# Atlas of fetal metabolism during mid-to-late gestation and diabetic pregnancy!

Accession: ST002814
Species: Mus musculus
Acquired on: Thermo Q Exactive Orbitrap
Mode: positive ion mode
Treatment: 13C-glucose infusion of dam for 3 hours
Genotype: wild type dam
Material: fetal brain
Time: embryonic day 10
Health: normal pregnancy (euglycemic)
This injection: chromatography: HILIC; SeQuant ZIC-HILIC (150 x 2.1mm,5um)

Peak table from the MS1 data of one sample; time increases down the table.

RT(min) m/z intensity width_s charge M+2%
20.48 235.117 7.9e3 321 - -
20.48 223.980 7.8e3 268 - -
20.48 415.915 7.7e3 203 - -
20.48 167.147 7.5e3 146 - -
20.48 179.027 7.4e3 274 - -
20.48 191.027 7.4e3 42 - -
20.48 188.941 7.3e3 282 - -
20.48 335.906 7.3e3 267 - -
20.48 284.987 7.2e3 199 - -
20.48 147.113 7.1e3 310 - -
20.48 118.053 6.9e3 172 - -
20.48 118.006 6.8e3 282 - -
20.48 278.927 6.7e3 264 - -
20.48 235.977 6.7e3 267 - -
20.48 306.928 6.7e3 275 - -
20.48 299.956 6.6e3 267 - -
20.48 217.007 6.6e3 214 - -
20.48 163.075 6.4e3 35 - -
20.48 212.985 6.2e3 146 - -
20.48 111.081 6.2e3 113 - -
20.48 183.098 6.2e3 153 - -
20.48 198.016 6.1e3 267 - -
20.48 117.091 6.1e3 327 - -
20.48 202.107 6.1e3 317 - -
20.48 201.112 6.0e3 324 - -
20.48 84.045 6.0e3 244 - -
20.48 275.956 6.0e3 199 - -
20.48 200.950 5.9e3 21 - -
20.48 225.020 5.8e3 143 - -
20.48 184.133 5.8e3 188 - -
20.48 201.123 5.7e3 328 - -
20.48 355.945 5.6e3 155 - -
20.48 258.928 5.5e3 243 - -
20.48 155.982 5.4e3 157 - -
20.48 142.123 5.4e3 289 - -
20.48 91.054 5.2e3 63 - -
20.48 206.102 5.1e3 317 - -
20.48 267.976 5.1e3 21 - -
20.48 137.081 4.9e3 28 - -
20.48 316.991 4.9e3 142 - -
20.48 161.050 4.9e3 187 - -
20.54 196.967 1.2e4 292 - -
20.54 159.102 3.9e3 42 - -
20.54 118.082 3.4e3 81 - -
20.66 112.076 3.9e3 39 - -
20.72 212.010 2.7e4 21 - -
20.72 271.143 9.6e3 42 - -
20.72 123.117 4.6e3 35 - -
20.78 277.969 5.6e3 63 - -
20.78 214.939 3.9e3 28 - -
20.78 118.091 3.6e3 35 - -
20.78 84.081 3.4e3 35 - -
20.78 336.952 3.2e3 21 - -
20.84 259.962 5.9e3 275 - -
20.90 251.993 5.4e3 267 - -
20.90 240.170 3.9e3 84 - -
20.90 149.060 3.7e3 32 - -
20.90 239.014 3.3e3 35 - -
20.90 216.123 3.3e3 28 - -
20.95 171.172 5.8e3 267 - -
20.95 367.910 4.3e3 31 - -
21.02 298.959 3.5e3 35 - -
21.07 159.101 3.8e3 100 - -
21.07 99.056 3.5e3 46 - -
21.13 116.107 3.6e3 28 - -
21.13 221.074 3.4e3 24 - -
21.19 212.178 4.9e4 94 - -
21.19 334.960 3.8e3 31 - -
21.19 316.990 3.6e3 35 - -
21.24 188.175 1.1e4 105 - -
21.24 155.990 9.0e3 285 - -
21.24 341.937 6.2e3 231 - -
21.24 171.089 4.9e3 63 - -
21.24 319.929 4.2e3 130 - -
21.24 348.978 3.9e3 83 - -
21.24 163.075 3.8e3 52 - -
21.30 122.970 3.9e3 52 - -
21.30 127.112 3.7e3 59 - -
21.41 212.111 9.2e3 28 - -
21.41 153.958 4.0e3 45 - -
21.41 254.063 3.6e3 94 - -
21.48 171.054 4.1e3 45 - -
21.48 336.952 4.1e3 21 - -
21.48 112.076 3.8e3 25 - -
21.48 141.127 3.8e3 24 - -
21.48 294.055 3.4e3 28 - -
21.59 116.002 7.5e3 296 - -
21.59 191.027 5.2e3 104 - -
21.59 198.123 4.0e3 107 - -
21.59 308.999 3.7e3 115 - -
21.59 80.025 3.6e3 83 - -
21.65 121.019 2.9e4 260 - -
21.65 199.014 4.6e3 264 - -
21.71 212.127 4.6e4 48 - -
21.71 212.064 2.4e4 14 - -
21.71 304.986 5.4e3 210 - -
21.71 150.076 5.3e3 292 - -
21.76 212.136 1.3e4 49 - -
21.76 91.054 4.5e3 35 - -
21.76 96.024 4.4e3 146 - -
21.76 224.076 4.4e3 63 - -
21.76 174.947 4.1e3 49 - -
21.76 189.123 3.6e3 83 - -
21.82 212.046 5.2e3 35 - -
21.82 123.117 3.8e3 45 - -
21.88 212.118 8.8e3 52 - -
21.88 200.932 5.7e3 118 - -
21.94 253.966 3.9e3 59 - -
21.94 87.045 3.5e3 55 - -
21.99 312.999 6.1e3 167 - -
21.99 125.019 4.8e3 210 - -
21.99 331.943 4.4e3 104 - -
21.99 121.973 4.2e3 97 - -
21.99 178.956 3.8e3 55 - -
21.99 171.120 3.8e3 34 - -
21.99 161.050 3.4e3 21 - -
22.05 166.046 8.4e4 320 - -
22.05 143.048 7.6e3 285 - -
22.05 263.960 6.6e3 264 - -
22.05 139.982 5.5e3 132 - -
22.05 223.050 4.8e3 104 - -
22.05 205.118 4.0e3 45 - -
22.05 124.044 3.9e3 24 - -
22.05 220.925 3.7e3 35 - -
22.05 137.025 3.0e3 24 - -
22.11 182.023 7.3e4 281 - -
22.11 174.001 3.4e4 278 - -
22.11 95.040 1.4e4 227 - -
22.11 168.044 1.1e4 314 - -
22.11 104.099 3.8e3 41 - -
22.11 318.938 3.5e3 31 - -
22.11 164.128 3.5e3 28 - -
22.17 212.176 5.3e4 35 - -
22.17 195.977 1.1e4 118 - -
22.17 219.971 9.7e3 275 - -
22.17 138.070 6.3e3 267 - -
22.17 254.063 4.1e3 35 - -
22.17 153.958 3.8e3 38 - -
22.23 137.081 4.6e3 90 - -
22.23 111.081 3.8e3 73 - -
22.28 139.029 1.2e4 214 - -
22.28 100.025 7.0e3 285 - -
22.28 223.954 3.7e3 21 - -
22.28 154.086 3.5e3 35 - -
22.28 206.139 3.3e3 80 - -
22.34 178.993 5.6e3 160 - -
22.34 188.092 4.4e3 73 - -
22.34 183.027 3.8e3 28 - -
22.34 143.011 3.7e3 17 - -
22.40 159.007 8.3e3 228 - -
22.40 196.039 5.8e3 221 - -
22.40 277.969 5.3e3 59 - -
22.40 101.060 5.0e3 328 - -
22.40 145.086 3.4e3 21 - -
22.46 164.024 6.0e3 132 - -
22.51 140.997 2.1e4 263 - -
22.51 143.030 7.7e3 203 - -
22.51 282.972 7.6e3 167 - -
22.51 267.976 3.9e3 59 - -
22.57 352.920 3.4e3 24 - -
22.63 135.067 3.5e4 247 - -
22.63 275.090 1.9e4 266 - -
22.63 198.097 1.9e4 160 - -
22.69 212.103 3.3e4 117 - -
22.69 290.034 1.9e4 277 - -
22.69 274.056 1.9e4 277 - -
22.69 182.029 7.4e3 271 - -
22.69 190.144 6.6e3 310 - -
22.69 220.919 6.3e3 274 - -
22.69 258.156 6.1e3 274 - -
22.74 212.012 5.9e4 31 - -
22.74 212.062 5.6e4 38 - -
22.74 356.005 7.9e3 107 - -
22.80 212.105 4.9e4 312 - -
22.80 212.108 1.7e4 121 - -
22.80 428.274 1.0e4 34 - -
22.80 256.174 7.1e3 131 - -
22.86 209.069 4.6e4 34 - -
22.86 284.196 3.8e4 221 - -
22.86 288.253 3.5e4 20 - -
22.86 256.058 3.5e4 41 - -
22.86 339.263 3.1e4 23 - -
22.86 378.900 2.6e4 294 - -
22.86 330.217 2.4e4 23 - -
22.86 452.880 1.7e4 27 - -
22.86 394.352 1.6e4 23 - -
22.86 438.378 1.6e4 23 - -
22.86 257.221 1.6e4 20 - -
22.86 126.053 1.5e4 24 - -
22.86 350.326 1.4e4 20 - -
22.86 311.944 1.3e4 258 - -
22.86 460.268 1.2e4 13 - -
22.86 256.983 1.0e4 20 - -
22.86 399.249 9.3e3 13 - -
22.86 408.368 9.3e3 17 - -
22.86 268.103 8.6e3 114 - -
22.86 287.221 8.4e3 13 - -
22.86 424.362 8.2e3 17 - -
22.91 290.268 1.6e5 20 1 -
22.91 149.023 1.5e5 23 1 -
